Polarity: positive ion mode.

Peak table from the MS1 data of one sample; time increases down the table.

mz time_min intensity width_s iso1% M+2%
505.431 15.80 8.2e1 5 - -
746.525 15.80 7.1e1 3 - -
582.467 15.80 6.1e1 4 - -
474.380 15.80 6.1e1 5 - -
699.575 15.80 6.0e1 7 - -
291.246 15.80 5.9e1 6 - -
514.404 15.80 5.8e1 5 - -
672.487 15.80 4.7e1 4 - -
341.270 15.80 4.5e1 6 - -
457.334 15.80 4.4e1 5 - -
584.483 15.80 1.3e2 5 - -
498.380 15.80 1.2e2 26 - -
497.468 15.80 1.0e2 15 - -
397.203 15.80 9.5e1 10 - -
435.355 15.80 8.5e1 5 - -
676.629 15.80 8.2e1 8 - -
686.621 15.80 6.4e1 11 - -
141.956 15.80 3.7e1 4 - -
458.341 15.80 3.6e1 4 - -
495.445 15.81 1.2e2 29 - -
479.416 15.81 9.0e1 22 - -
664.626 15.81 8.5e1 5 - -
141.982 15.81 8.5e1 11 - -
437.366 15.81 7.7e1 6 - -
595.574 15.81 7.7e1 7 - -
513.399 15.81 6.9e1 5 - -
515.403 15.81 6.8e1 6 - -
407.923 15.81 3.8e1 5 - -
630.449 15.81 3.7e1 5 - -
708.465 15.81 3.7e1 6 - -
504.430 15.82 1.3e2 36 - -
484.476 15.82 1.2e2 5 - -
527.516 15.82 8.5e1 19 - -
503.413 15.82 7.8e1 9 - -
425.363 15.82 7.2e1 3 - -
658.602 15.82 6.8e1 8 - -
489.401 15.82 6.5e1 8 - -
541.411 15.82 6.5e1 5 - -
429.306 15.82 5.7e1 9 - -
625.505 15.82 5.1e1 5 - -
